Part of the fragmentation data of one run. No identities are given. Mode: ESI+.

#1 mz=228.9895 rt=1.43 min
93.0479(13.5), 101.9672(20.3), 113.9621(14.1), 114.0790(17.3), 119.0489(51.9), 120.0537(34.3), 121.0523(16.2), 128.9503(15.7), 148.0735(100.0), 162.9179(17.6), 168.9240(13.2), 169.0119(14.3), 193.9272(13.2), 208.9486(19.5), 213.9660(13.8), 226.9871(27.3), 227.0092(21.9), 228.9907(20.0)

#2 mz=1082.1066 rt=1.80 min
143.0659(8.6), 144.0802(100.0), 145.0810(16.7), 161.1079(81.2), 162.1162(10.4), 246.0525(14.4), 305.2092(10.4), 373.1930(18.8), 553.2985(14.1), 890.6027(6.0), 922.0264(9.1), 943.9698(14.4), 983.1646(6.0), 1028.4852(5.0)

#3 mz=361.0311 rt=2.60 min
92.0407(13.1), 119.0460(13.9), 148.0752(33.0), 183.0804(12.9), 184.9566(11.2), 211.9739(12.4), 213.9666(12.4), 224.9237(7.9), 226.9899(43.2), 228.9906(100.0), 229.9919(30.5), 252.9394(14.1), 284.8887(13.1), 289.9023(11.4), 293.0383(14.6), 302.8905(8.9), 333.1883(9.9), 344.2273(10.7)

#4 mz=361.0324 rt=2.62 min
96.0939(9.6), 110.1074(9.8), 115.0353(7.9), 119.0462(8.8), 131.9732(11.7), 148.0721(15.2), 167.0152(8.8), 226.9901(77.2), 227.9881(8.4), 228.9901(100.0), 229.9912(20.8), 244.9330(11.2), 271.0057(19.2), 272.9049(7.9), 310.9201(9.1), 326.8079(8.6), 341.9055(8.4), 355.1990(9.8)

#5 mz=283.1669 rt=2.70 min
131.0011(17.1), 132.9375(20.1), 136.0601(17.7), 146.9962(20.7), 149.0038(17.7), 163.0347(17.1), 171.0333(18.9), 171.1140(18.0), 180.0904(18.0), 186.9542(18.9), 193.0937(18.6), 208.1195(29.8), 209.1264(100.0), 214.9633(18.3), 224.1518(36.9), 234.9423(21.5), 253.1301(28.0), 280.9324(19.8)

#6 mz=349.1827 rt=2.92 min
109.0617(17.7), 129.1039(16.2), 130.0485(18.2), 138.0195(17.9), 145.0197(14.0), 175.0677(15.7), 178.1276(13.1), 187.0224(21.4), 187.0796(13.7), 217.1032(19.4), 223.0625(19.4), 223.2141(16.0), 255.0491(17.7), 271.0277(17.7), 291.1511(14.0), 292.0993(14.5), 313.2408(14.8), 349.1845(100.0)

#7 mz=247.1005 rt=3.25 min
86.0217(5.5), 94.0449(7.2), 111.0114(6.5), 130.0658(13.7), 131.0740(7.4), 141.0569(9.8), 157.0750(21.1), 158.0833(100.0), 159.0873(15.6), 162.9331(6.8), 172.0212(5.4), 173.0280(20.4), 174.0290(5.4), 182.0707(6.3), 183.0849(5.7), 200.1052(23.2), 202.9821(6.0), 215.0504(10.1)

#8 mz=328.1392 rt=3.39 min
163.0552(6.5), 177.0758(7.2), 194.1021(6.6), 206.0649(7.6), 206.1050(24.0), 234.0966(17.8), 241.1082(5.4), 243.1185(7.2), 268.1123(5.7), 269.1018(8.0), 271.1198(7.1), 271.1494(8.0), 298.1013(6.2), 300.1470(48.5), 301.1462(6.6), 302.1445(5.8), 313.1100(6.9), 328.1401(100.0)

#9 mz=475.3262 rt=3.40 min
129.0453(84.4), 152.0557(79.2), 172.0424(63.6), 175.1187(83.1), 208.0782(71.5), 213.9496(80.5), 249.1532(65.0), 281.0465(65.0), 322.0732(97.4), 328.3863(100.0), 349.1120(74.0), 350.9815(83.1), 390.4352(74.0), 401.9624(75.3), 420.2137(71.5), 449.6639(85.7), 452.2377(72.7), 457.9608(72.7)

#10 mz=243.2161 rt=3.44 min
95.0872(13.0), 101.9512(12.6), 113.0971(10.4), 114.1033(19.1), 116.9559(10.8), 120.0844(15.7), 123.0796(12.4), 140.9364(11.0), 142.0640(21.2), 143.0720(100.0), 144.0756(11.0), 165.0665(11.4), 184.0535(10.8), 184.1646(21.6), 211.1177(10.8), 223.9898(13.0), 224.0536(10.6), 228.1383(12.8)

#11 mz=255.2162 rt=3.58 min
95.0864(25.0), 98.1058(12.7), 112.0868(100.0), 113.0902(14.6), 114.1027(34.7), 125.0980(28.9), 126.1030(12.4), 128.1206(17.1), 129.1154(96.4), 130.1206(10.8), 154.1375(12.9), 188.9684(10.3), 193.1773(11.7), 195.1877(19.8), 196.1661(31.3), 198.1850(33.3), 237.2079(12.4), 255.2198(21.7)

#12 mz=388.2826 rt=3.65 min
102.0679(18.6), 111.0851(15.9), 112.1096(23.4), 123.0886(14.5), 136.1093(17.2), 137.1002(20.8), 144.1107(21.0), 160.0908(15.9), 162.1318(14.2), 171.9512(14.5), 243.1181(17.2), 248.2307(15.2), 262.0448(15.7), 265.1305(14.2), 266.9255(14.5), 287.9651(14.2), 294.9607(16.4), 388.2856(100.0)

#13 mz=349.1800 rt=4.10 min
101.9493(12.6), 172.1156(12.3), 195.0767(13.5), 197.1223(17.3), 201.1298(13.2), 211.8821(13.5), 213.0105(11.7), 219.9618(19.1), 227.0518(15.8), 263.1833(16.4), 289.1551(12.9), 290.1204(14.7), 293.1009(16.4), 296.1514(14.4), 301.1417(19.1), 305.0743(13.2), 342.0868(16.4), 349.1801(100.0)

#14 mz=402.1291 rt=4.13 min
119.0487(19.3), 174.0549(100.0), 175.0547(36.6), 195.1101(17.7), 198.9708(17.1), 201.9519(17.7), 205.9565(18.6), 213.0889(18.3), 225.0879(25.5), 226.8749(18.6), 240.1043(19.3), 260.1058(17.4), 269.1118(23.9), 278.8955(17.4), 299.9204(18.6), 318.9096(19.3), 360.8372(18.6), 368.8619(18.6)

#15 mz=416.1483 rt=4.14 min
101.9533(12.2), 102.0558(12.2), 107.0912(14.5), 123.0820(15.4), 141.0642(14.9), 163.1521(13.8), 163.9665(13.4), 183.1214(13.1), 224.0752(12.7), 238.0740(12.9), 250.0840(30.3), 251.0940(100.0), 252.0963(17.4), 267.0870(43.2), 268.0921(15.8), 282.1098(57.2), 283.1112(30.1), 295.8808(14.3)

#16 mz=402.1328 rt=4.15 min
107.0491(14.1), 121.0241(13.8), 130.0510(14.6), 131.0493(14.9), 158.9922(13.2), 159.1202(17.7), 161.1324(15.2), 174.0533(100.0), 175.0592(28.4), 177.9182(19.7), 223.8870(14.1), 233.9830(13.5), 234.1292(18.3), 268.0958(26.8), 327.8132(20.3), 341.0788(17.7), 361.0223(14.1), 400.0775(14.6)

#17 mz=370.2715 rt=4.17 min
109.0972(10.1), 119.0834(9.1), 120.0845(9.8), 135.1022(21.3), 139.0038(8.8), 148.1118(15.4), 149.1180(8.8), 160.0404(8.8), 162.1279(21.1), 188.9109(10.4), 205.9108(9.3), 217.0120(10.6), 279.1514(9.0), 296.1273(9.0), 304.9248(9.0), 305.1125(9.4), 324.2808(11.3), 370.2720(100.0)

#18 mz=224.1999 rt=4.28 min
97.9720(17.3), 101.9498(29.6), 105.0712(16.1), 116.0001(15.8), 121.1028(15.2), 123.1172(14.7), 127.9781(18.5), 134.0206(17.9), 140.0000(18.2), 142.0419(19.1), 142.9779(16.1), 159.1125(16.4), 175.9696(15.2), 179.1758(16.4), 208.2002(17.9), 210.1805(43.4), 215.1942(15.8), 224.2000(100.0)

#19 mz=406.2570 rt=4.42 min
98.9772(8.3), 137.1374(11.4), 143.0827(8.7), 153.0955(9.8), 162.0937(8.7), 163.1520(8.4), 181.0964(8.0), 197.9193(11.9), 204.9408(8.0), 214.9171(8.6), 222.1275(10.5), 229.1887(8.6), 238.1199(11.6), 252.1116(8.1), 298.0721(8.0), 374.8946(8.7), 388.2504(15.6), 406.2595(100.0)

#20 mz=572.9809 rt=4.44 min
107.0493(16.2), 107.0696(14.0), 130.0610(12.6), 333.8770(21.5), 335.8690(17.4), 351.8650(22.8), 362.9047(12.7), 389.9045(12.4), 391.8803(100.0), 392.8799(17.2), 393.8723(56.9), 394.8779(27.6), 403.9200(11.8), 410.9079(11.8), 526.9721(13.3), 527.9689(12.6), 570.9854(29.8), 572.9778(41.7)

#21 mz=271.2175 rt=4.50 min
107.0611(11.5), 121.0982(10.8), 123.0363(14.5), 127.0071(13.5), 135.0904(20.3), 136.0993(20.0), 150.1156(11.0), 152.1438(11.0), 158.9692(11.7), 163.1222(11.0), 177.1389(20.0), 191.0608(11.9), 198.1121(14.5), 199.1246(9.6), 210.9266(12.7), 222.9465(12.9), 227.1501(10.4), 271.2138(100.0)

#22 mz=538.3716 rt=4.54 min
97.0621(14.3), 127.0836(10.2), 184.1326(14.8), 194.0827(10.4), 233.0796(11.8), 323.0309(10.2), 365.2012(11.8), 367.1053(15.9), 376.4606(10.6), 389.2286(10.4), 399.2615(12.2), 409.1080(13.2), 415.3670(16.4), 458.4973(10.6), 533.1229(12.7), 536.3674(12.5), 536.7408(11.1), 538.3753(100.0)

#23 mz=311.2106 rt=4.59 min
98.9772(16.7), 114.0600(17.7), 125.0970(16.7), 144.9288(19.0), 181.0866(45.4), 184.1002(17.7), 194.0988(57.5), 195.0954(19.6), 210.0867(19.3), 222.1037(19.6), 223.0939(17.3), 224.1056(100.0), 224.9065(21.2), 225.1094(16.7), 226.1139(18.3), 228.0693(16.7), 270.9003(17.0), 293.1142(16.0)

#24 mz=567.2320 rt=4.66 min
176.0541(14.1), 177.0908(13.6), 218.0740(31.4), 230.0764(19.8), 232.0947(100.0), 233.0969(26.6), 234.8330(12.8), 237.1045(12.8), 314.9129(13.8), 388.9932(12.3), 423.8220(15.1), 438.8042(13.1), 455.0140(13.8), 497.3194(16.3), 509.2399(13.1), 549.2286(63.8), 550.2268(44.2), 551.2496(13.1)

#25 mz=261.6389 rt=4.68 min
95.0941(63.2), 101.9634(55.7), 147.0787(55.7), 161.0692(67.0), 179.9681(55.7), 187.1535(63.2), 196.0787(62.3), 203.1131(79.3), 204.1241(57.6), 206.0793(64.1), 213.1306(64.1), 221.1115(64.1), 224.9007(79.3), 226.1190(83.0), 229.1226(65.1), 233.0738(55.7), 235.1207(58.5), 244.1292(100.0)

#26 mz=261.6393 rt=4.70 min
95.0863(56.6), 107.0865(56.6), 118.9467(49.5), 127.0075(51.5), 147.1125(49.5), 159.1203(58.6), 166.0039(65.6), 186.1366(57.6), 195.1129(54.5), 204.1014(75.7), 215.1128(61.6), 219.0949(52.5), 220.1153(61.6), 223.1790(56.6), 225.0769(51.5), 229.0534(52.5), 244.1474(100.0), 255.0950(50.5)

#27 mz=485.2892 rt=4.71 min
196.1372(5.7), 252.1529(10.1), 295.2113(6.5), 309.2564(5.8), 319.2469(6.4), 337.2500(15.5), 337.3256(7.9), 412.2850(100.0), 413.2861(16.7), 427.0653(6.9), 430.2925(44.7), 431.3054(6.8), 432.3086(10.2), 448.3145(11.6), 466.3120(8.1), 466.3275(7.4), 467.2754(6.5), 470.3033(7.3)

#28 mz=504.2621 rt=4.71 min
90.9808(8.4), 130.0829(10.0), 156.0822(8.3), 219.0566(9.2), 262.1415(7.9), 289.1348(9.5), 343.2067(8.6), 349.1423(8.9), 351.6606(8.1), 363.3138(8.1), 383.1748(8.3), 385.2853(10.0), 410.0671(11.0), 426.0008(9.5), 450.2257(9.1), 459.2013(8.7), 486.2644(19.1), 504.2639(100.0)

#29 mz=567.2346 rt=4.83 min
195.0960(17.8), 232.0964(100.0), 233.0993(17.8), 234.1087(25.4), 262.0929(19.9), 263.0280(17.3), 323.1561(17.3), 337.9981(19.1), 418.1310(30.6), 419.1275(28.8), 449.1652(21.2), 450.1577(16.0), 451.1463(16.7), 455.2559(17.8), 525.0753(18.3), 549.2264(44.8), 550.2296(47.1), 567.2352(17.3)

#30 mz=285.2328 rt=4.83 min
112.9998(80.9), 116.0602(92.6), 130.9945(88.2), 133.0318(97.1), 133.1007(82.4), 134.0829(82.4), 137.1164(86.8), 144.0843(100.0), 182.9624(73.5), 188.0665(75.0), 190.0065(73.5), 198.9172(76.5), 206.1220(95.6), 212.1485(85.3), 224.9542(79.4), 230.1900(89.7), 234.9306(95.6), 240.0616(77.9)

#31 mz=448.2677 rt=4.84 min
139.0081(9.2), 141.0522(7.4), 159.1176(8.4), 199.0576(7.8), 267.9309(7.5), 286.1528(7.4), 328.2360(8.0), 335.0264(7.7), 357.2167(7.8), 360.2551(7.7), 367.0748(9.9), 371.9409(8.2), 388.2473(23.2), 390.2502(11.5), 407.2643(8.9), 445.3096(8.2), 446.3020(13.2), 448.2703(100.0)

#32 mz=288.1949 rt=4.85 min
91.0528(9.9), 101.0630(12.4), 129.0633(12.0), 146.0209(12.0), 152.0679(10.3), 174.1238(9.6), 203.0477(10.3), 203.0874(11.5), 204.0981(26.4), 204.9265(9.9), 214.9112(12.6), 219.0947(12.2), 229.1947(10.3), 230.1163(12.0), 258.1499(16.8), 260.2014(10.9), 270.1834(11.3), 288.1965(100.0)

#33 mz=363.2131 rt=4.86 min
131.0902(11.1), 134.9346(12.4), 137.1280(11.3), 140.9671(13.7), 158.9570(13.5), 160.0453(10.9), 161.0337(14.1), 163.0757(12.4), 180.9785(11.3), 223.8958(11.5), 239.2082(13.0), 261.0757(11.7), 297.2953(100.0), 298.3015(28.3), 302.1057(14.8), 302.8810(10.9), 315.3015(14.1), 343.3073(14.3)

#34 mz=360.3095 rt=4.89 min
94.0778(9.8), 96.1057(8.8), 156.9559(8.3), 158.9619(7.8), 179.9596(10.0), 182.9058(10.5), 191.0833(8.4), 214.9257(9.3), 252.2569(7.9), 261.0756(8.1), 264.9325(8.8), 277.2059(8.1), 278.2862(8.6), 296.2954(100.0), 297.2982(13.2), 313.1980(8.3), 314.2986(9.5), 343.3017(9.1)

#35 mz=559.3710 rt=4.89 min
100.1109(14.5), 153.0585(14.1), 164.9157(11.5), 185.0708(13.1), 202.0534(12.4), 250.9310(12.0), 258.9256(13.8), 287.1209(11.5), 292.9096(15.9), 352.8180(12.9), 365.1098(12.7), 379.1334(13.1), 422.2049(15.9), 468.9239(12.2), 493.3151(11.7), 528.1257(14.3), 549.3456(14.7), 559.3762(100.0)

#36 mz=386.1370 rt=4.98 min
107.0498(10.5), 158.0584(3.3), 159.0680(7.2), 160.0690(2.7), 235.0723(2.9), 252.1021(100.0), 253.1033(16.9), 254.1083(2.4)

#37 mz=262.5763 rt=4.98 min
107.0530(82.2), 107.0819(64.4), 109.1054(100.0), 121.0305(84.9), 125.9352(71.2), 132.9858(65.8), 134.0989(74.0), 142.9755(74.0), 144.0006(94.6), 178.0002(69.9), 191.0007(64.4), 197.1275(82.2), 202.0647(61.7), 222.9408(72.6), 231.0573(61.7), 233.0126(63.0), 240.0522(79.5), 245.0423(84.9)

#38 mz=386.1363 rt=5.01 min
107.0514(16.5), 128.0186(13.1), 137.0883(13.6), 141.9114(12.0), 145.0605(18.9), 159.0656(19.2), 162.0188(16.3), 184.0137(17.3), 200.1371(13.3), 201.0081(13.9), 216.9142(12.5), 225.9312(13.6), 236.0757(15.2), 243.0370(12.3), 252.1006(100.0), 253.1044(18.7), 299.1070(13.9), 317.2054(12.8)

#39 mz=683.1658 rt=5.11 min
107.0470(9.3), 161.1299(8.8), 226.9438(8.8), 263.1219(9.1), 282.1287(7.8), 359.1757(11.5), 400.9339(8.1), 401.2288(9.6), 418.8630(8.6), 428.2053(8.6), 585.9468(9.4), 615.1765(13.4), 625.7917(8.3), 637.1646(100.0), 638.1676(62.2), 639.1545(8.0), 655.1908(10.9), 672.0967(8.9)

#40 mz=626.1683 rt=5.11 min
243.9504(13.8), 288.9182(13.5), 339.1996(16.5), 357.8492(13.8), 419.2501(13.5), 425.3848(12.7), 443.8509(17.3), 451.1763(14.9), 480.8072(14.9), 488.8923(12.4), 501.0950(15.7), 564.8709(12.2), 590.6436(12.4), 605.0371(14.1), 615.1806(100.0), 616.1797(54.9), 617.2005(37.6), 618.1769(15.1)

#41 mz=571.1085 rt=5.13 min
123.9977(26.6), 131.0485(55.2), 157.0601(24.8), 171.0793(100.0), 172.0858(32.2), 183.0362(35.7), 197.0521(24.8), 201.0510(24.4), 202.0488(29.7), 225.0492(34.8), 244.0242(38.1), 244.0577(34.6), 249.0469(46.8), 251.0058(47.5), 253.0048(51.5), 355.0047(24.4), 390.0326(30.6), 392.0314(42.1)

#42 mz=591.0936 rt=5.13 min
101.0670(3.4), 171.0739(2.7), 205.0222(5.1), 247.0321(6.1), 271.0281(3.5), 272.0283(2.5), 301.1138(2.4), 308.0302(3.3), 341.0922(12.0), 342.1049(2.5), 349.0692(3.5), 367.0739(100.0), 368.0816(15.1), 385.0815(3.6), 429.0331(3.5), 486.8742(2.3), 574.0744(3.3), 591.0911(5.8)

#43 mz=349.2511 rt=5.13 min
100.1140(46.9), 105.0305(18.7), 109.1055(19.3), 119.0855(19.3), 121.0941(21.2), 129.0679(21.2), 135.0433(19.6), 146.1166(100.0), 171.0871(24.2), 201.0252(18.7), 203.0307(19.9), 210.0291(19.0), 219.1507(21.2), 239.0002(23.3), 256.2587(19.0), 261.1420(25.5), 266.0676(18.4), 336.1093(19.6)

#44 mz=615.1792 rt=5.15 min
145.0487(1.9), 157.0783(1.9), 255.0324(1.9), 300.1995(1.9), 306.9263(2.0), 349.0269(1.8), 370.3233(1.7), 390.0500(1.7), 400.4756(2.3), 493.1964(1.7), 497.4529(1.6), 533.1429(1.6), 535.0182(1.7), 556.1733(1.6), 558.6115(1.6), 564.8424(1.9), 613.0848(3.7), 615.1821(100.0)

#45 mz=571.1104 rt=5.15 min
131.0490(59.1), 141.0287(15.4), 143.0862(14.1), 168.0300(18.1), 171.0798(100.0), 172.0859(31.7), 183.0397(41.4), 201.0495(35.5), 225.0491(28.0), 244.0219(14.7), 251.0066(31.0), 253.0041(41.0), 261.0511(24.2), 390.0357(35.3), 391.0353(23.6), 392.0337(37.4), 407.0635(24.5), 409.0580(28.9)

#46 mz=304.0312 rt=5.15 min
98.9833(88.0), 107.9652(77.3), 120.0452(72.0), 133.9425(81.3), 149.0207(73.3), 161.0945(85.4), 166.0474(74.7), 179.0455(80.0), 179.0854(80.0), 184.0275(100.0), 193.0556(90.7), 196.1288(77.3), 232.1176(98.7), 235.1291(82.7), 238.9980(100.0), 256.0581(73.3), 262.9282(78.7), 272.8859(90.7)

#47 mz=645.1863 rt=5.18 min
123.0797(8.5), 175.9538(7.9), 235.1228(7.0), 263.1669(6.8), 293.2232(6.3), 356.1831(6.5), 366.1489(5.9), 372.1444(7.6), 414.7509(7.1), 504.5263(7.8), 523.0434(6.9), 559.2840(9.5), 569.4916(6.0), 572.1733(6.5), 580.0646(8.2), 587.0934(5.8), 628.8517(5.9), 645.1950(100.0)

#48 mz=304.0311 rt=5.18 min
95.0687(55.7), 117.0701(58.7), 136.9323(58.7), 151.0096(56.7), 159.0772(84.5), 197.1305(59.8), 198.0089(58.7), 209.0668(55.7), 224.1252(62.9), 233.1009(86.6), 243.9409(61.9), 244.9179(87.6), 245.0643(55.7), 249.0872(58.7), 252.0010(60.8), 257.0034(100.0), 263.1946(57.7), 302.2617(60.8)

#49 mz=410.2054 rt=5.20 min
136.9160(12.4), 146.9410(13.4), 149.0594(11.3), 190.9485(9.2), 191.0998(10.3), 208.1240(9.0), 233.0553(12.4), 234.1459(100.0), 235.1228(13.2), 255.1129(9.7), 262.0703(14.1), 306.1991(18.9), 307.2100(17.9), 340.9793(10.7), 341.1153(12.2), 341.9722(10.1), 363.0972(9.0), 410.2085(49.2)

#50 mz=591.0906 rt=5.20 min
131.0765(10.4), 155.0395(10.8), 165.0026(12.0), 191.0833(12.4), 200.1569(10.2), 226.9495(11.8), 226.9855(10.6), 236.9267(10.4), 259.1979(11.8), 286.0900(10.8), 329.2486(11.8), 349.0616(11.0), 367.0751(100.0), 368.0728(14.2), 368.8766(12.2), 383.1743(13.0), 433.1360(12.0), 491.3413(10.8)

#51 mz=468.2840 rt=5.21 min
124.0863(21.0), 136.0650(18.0), 196.0533(17.4), 240.1448(16.1), 242.1691(17.1), 244.2020(19.0), 253.1237(17.4), 255.1383(17.4), 267.0813(23.6), 267.1529(16.7), 286.2079(18.4), 425.1503(22.3), 426.2731(16.4), 431.2411(20.7), 440.2810(22.0), 449.2671(16.4), 456.9006(17.4), 468.2825(100.0)

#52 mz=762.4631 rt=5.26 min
148.1109(4.7), 149.0910(5.4), 196.1330(100.0), 197.1353(12.6), 216.9201(4.4), 260.9310(5.1), 368.2538(4.7), 464.9589(4.8), 498.2605(4.6), 508.9029(5.4), 542.8209(4.8), 664.8202(4.4), 745.4336(16.3), 746.4285(13.8), 746.4694(11.2), 747.4047(4.4), 748.4583(7.4), 762.4640(8.6)

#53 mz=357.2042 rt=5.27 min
112.0772(17.9), 133.1030(22.7), 163.0096(12.5), 186.9192(17.9), 191.0888(11.9), 221.9287(12.5), 222.0473(13.4), 227.1247(13.1), 228.1263(14.3), 233.0552(16.4), 237.1044(15.5), 247.1153(12.8), 257.1449(11.0), 266.9479(18.2), 337.2178(20.0), 338.2407(14.3), 340.2336(15.5), 355.2379(100.0)

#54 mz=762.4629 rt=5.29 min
137.0954(13.1), 196.1328(100.0), 197.1356(19.5), 288.9348(14.4), 363.2717(13.9), 369.3165(16.5), 373.0433(13.4), 517.4011(13.6), 526.1566(15.9), 599.2446(13.6), 600.5120(14.4), 635.5168(17.5), 653.5109(21.3), 654.5413(14.1), 717.2578(13.1), 717.4177(14.9), 745.4335(25.2), 762.4626(23.1)

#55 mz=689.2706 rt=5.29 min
129.1018(15.5), 135.0826(15.5), 142.9447(16.2), 193.1190(18.9), 275.1159(16.2), 290.1641(21.3), 367.1625(17.2), 418.8692(19.3), 419.0174(15.2), 430.2830(18.2), 443.8085(17.6), 462.3150(15.5), 498.2740(20.3), 575.1954(20.6), 593.2722(15.9), 598.8257(16.6), 670.8893(20.6), 689.2671(100.0)

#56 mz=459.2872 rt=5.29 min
114.1280(100.0), 115.1314(15.8), 129.0995(12.0), 131.0463(28.4), 132.0488(12.4), 157.0533(16.7), 159.1101(14.3), 170.1194(27.6), 191.1081(11.7), 197.0886(12.8), 226.9885(13.9), 242.9193(12.2), 283.2494(12.2), 298.1786(12.0), 300.1623(36.5), 336.1931(13.9), 351.1753(12.0), 386.2347(11.3)

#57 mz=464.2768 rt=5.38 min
121.0966(10.8), 124.1106(11.7), 134.9969(9.6), 163.1493(9.6), 246.1152(11.9), 249.1530(9.8), 279.1345(10.2), 336.1857(9.6), 337.1607(11.0), 351.0670(13.3), 354.2004(24.4), 355.2070(10.2), 368.2118(12.3), 378.2001(11.9), 386.2033(10.0), 391.3595(10.0), 446.2686(17.3), 464.2767(100.0)

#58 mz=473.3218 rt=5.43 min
130.0759(19.5), 131.0856(17.0), 149.0959(16.4), 152.1145(29.9), 158.9566(14.0), 172.0971(18.1), 201.0928(15.1), 202.0931(14.8), 276.0904(14.8), 294.2975(19.7), 316.8263(14.5), 321.1342(14.2), 322.3516(18.6), 332.0749(14.8), 369.3221(26.6), 420.8239(14.2), 432.2128(17.8), 473.3242(100.0)

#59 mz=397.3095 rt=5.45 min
105.0704(32.1), 107.0852(45.8), 109.1014(100.0), 119.0843(28.7), 121.1019(28.7), 123.1176(30.9), 135.1158(29.3), 137.1313(30.5), 147.1167(36.4), 149.1322(32.5), 173.1340(31.5), 187.1469(31.5), 213.1598(42.2), 229.1920(27.7), 257.2263(38.7), 269.2206(30.3), 271.2415(28.1), 351.3052(54.0)

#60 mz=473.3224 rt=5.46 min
119.0859(21.5), 120.0800(16.8), 149.1372(21.2), 160.0931(17.7), 203.2037(19.9), 218.0766(17.4), 233.0857(19.3), 248.9647(17.7), 250.1846(18.4), 261.0822(20.3), 282.8744(18.0), 322.0338(22.5), 334.1636(16.5), 343.0920(18.7), 383.1588(18.7), 383.2407(17.7), 453.3386(19.9), 473.3228(100.0)

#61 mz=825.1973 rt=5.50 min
175.0707(13.6), 213.0830(13.9), 223.0362(16.7), 256.1568(16.2), 301.2279(16.9), 337.0587(29.1), 403.1219(22.3), 543.1507(13.9), 559.1779(12.7), 577.0916(12.2), 577.1220(22.1), 579.1025(18.1), 585.1544(18.8), 586.1705(24.9), 587.1516(12.0), 677.2230(12.9), 741.7578(14.1), 825.2061(100.0)

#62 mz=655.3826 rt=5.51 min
107.0861(19.4), 175.0891(15.6), 331.2018(17.9), 337.0770(15.9), 339.1226(15.9), 347.1110(19.1), 365.1102(18.2), 368.9153(16.5), 370.2007(17.7), 421.1715(16.2), 433.0122(17.1), 500.9924(18.8), 520.3391(22.4), 528.1859(14.1), 531.2364(14.1), 534.7789(14.4), 630.2203(14.1), 655.3885(100.0)

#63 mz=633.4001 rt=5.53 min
148.1110(100.0), 149.1154(15.5), 150.0966(11.9), 157.1009(11.7), 222.1812(12.6), 228.1327(13.6), 283.1929(12.6), 286.1242(11.9), 303.1136(12.2), 331.2094(11.7), 332.2025(13.1), 344.0775(15.7), 435.2393(11.9), 459.3295(11.7), 484.2261(11.9), 490.9585(13.8), 511.2187(14.3), 532.8757(13.4)

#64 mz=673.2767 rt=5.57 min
146.0592(12.5), 158.9618(14.6), 163.0729(14.3), 163.1416(14.8), 221.0696(11.6), 226.9493(10.5), 316.6702(15.2), 344.9373(15.5), 479.3018(13.6), 483.1655(11.4), 509.2341(10.2), 510.2233(13.2), 515.2344(11.1), 532.3368(11.6), 546.9642(11.6), 558.3094(13.4), 597.0488(13.0), 673.2777(100.0)

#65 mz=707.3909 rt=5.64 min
199.1364(22.2), 217.0806(47.4), 251.0670(44.7), 255.2063(26.4), 283.2408(33.1), 284.2654(19.2), 329.1178(28.3), 361.2846(66.0), 362.2941(21.9), 379.2990(100.0), 381.3004(23.1), 475.2118(20.7), 481.2392(22.8), 482.3028(27.1), 500.3142(21.9), 501.3383(29.2), 611.3457(31.6), 629.3561(37.7)

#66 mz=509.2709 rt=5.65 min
108.0542(8.1), 114.1005(10.8), 124.9992(7.7), 186.9248(8.1), 203.1046(9.9), 284.0842(9.0), 289.8661(7.3), 303.2173(8.4), 354.9411(9.8), 361.2341(10.1), 363.9854(7.4), 423.2570(9.8), 457.8757(7.3), 490.1955(10.1), 507.2257(7.8), 507.2823(7.3), 507.3333(7.3), 509.2734(100.0)

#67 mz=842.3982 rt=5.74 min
107.9714(15.1), 229.1195(18.9), 294.9435(12.9), 387.2134(12.3), 436.0032(15.1), 451.1846(12.0), 484.0067(19.5), 559.3502(13.8), 568.8319(13.2), 570.8271(15.1), 610.5320(14.5), 631.3398(16.0), 643.2147(100.0), 644.2068(40.9), 780.0451(13.8), 816.0352(19.2), 818.2766(12.9), 840.2313(13.5)

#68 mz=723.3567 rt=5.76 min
107.9671(11.7), 221.1111(9.6), 347.1328(11.2), 379.1953(12.3), 391.2492(12.1), 427.0481(11.0), 442.2248(12.7), 468.2732(9.8), 546.5690(9.8), 554.7885(11.5), 630.1195(10.2), 644.2235(12.3), 665.6464(12.3), 688.6966(10.6), 702.8490(13.5), 703.3445(10.8), 720.7313(11.9), 723.3611(100.0)

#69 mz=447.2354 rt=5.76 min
124.1239(16.8), 126.1229(14.8), 134.1037(17.3), 152.9969(19.0), 173.1272(14.6), 225.0526(18.0), 229.0861(16.3), 245.0319(20.7), 269.1929(17.0), 276.0474(16.1), 291.1716(16.3), 299.0141(29.6), 343.0439(15.6), 354.0938(14.6), 362.6610(19.5), 396.0942(14.8), 415.2075(100.0), 416.2087(30.1)

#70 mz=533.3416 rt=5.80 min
135.0524(10.7), 161.0766(11.5), 207.0744(9.3), 247.0340(8.5), 293.2844(10.5), 301.2147(8.6), 329.0644(8.8), 333.1689(11.9), 335.0663(9.0), 345.1926(9.8), 357.0548(11.2), 448.1962(9.5), 475.2717(9.0), 487.3514(12.9), 497.3330(16.6), 515.3271(31.7), 516.3239(11.9), 533.3483(100.0)

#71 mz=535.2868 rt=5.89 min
147.0029(7.4), 155.0816(7.7), 188.1455(6.4), 194.9346(6.8), 224.1083(6.2), 245.1139(5.9), 259.0792(7.1), 277.0965(6.5), 291.8784(6.3), 336.9340(6.2), 389.1734(6.2), 439.1832(8.7), 461.1985(6.6), 473.3211(6.3), 479.2192(6.6), 505.1698(7.7), 515.3295(7.1), 535.2880(100.0)

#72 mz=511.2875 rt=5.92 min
104.1065(12.7), 109.0992(9.9), 175.1153(16.6), 181.0829(11.0), 184.0763(10.8), 211.9629(11.2), 220.1830(10.5), 231.1239(9.9), 246.9183(9.7), 276.0475(9.7), 301.2484(10.5), 313.2058(10.3), 369.2054(10.3), 441.2379(9.9), 452.1486(10.5), 453.1775(10.3), 509.4239(10.3), 511.2879(100.0)

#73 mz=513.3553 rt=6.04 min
117.1067(6.0), 123.0400(7.3), 154.1217(5.4), 155.0075(6.1), 167.1108(5.6), 200.0895(7.9), 265.1077(5.4), 299.9202(5.4), 352.2056(5.4), 357.1530(5.6), 357.1793(7.0), 381.2021(8.9), 399.1465(6.6), 434.3236(7.1), 452.2632(5.4), 511.2047(5.8), 511.3430(6.4), 513.3566(100.0)

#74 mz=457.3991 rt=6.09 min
101.0050(25.7), 114.0536(18.4), 116.0715(66.1), 117.0700(19.4), 125.1103(21.1), 210.0607(18.4), 217.1488(18.1), 265.1010(17.8), 303.1927(18.8), 313.1494(18.8), 380.3155(44.7), 388.1142(27.0), 398.3218(56.6), 399.3302(28.3), 401.1790(20.1), 442.3923(21.1), 455.2430(20.7), 457.3972(100.0)

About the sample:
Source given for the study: Scleractinia
Acquired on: maXis
Preparation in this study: Scrapings from ARMS units extracted and analysed by LC-MS/MS on a Bruker maXis qTOF.
Method: maXis qTOF LC-MS
Setting: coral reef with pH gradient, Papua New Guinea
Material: ARMS unit scrapings
Study: Papua New Guinea pH gradient ARMS
Tags: marine, coral, ARMS
Repository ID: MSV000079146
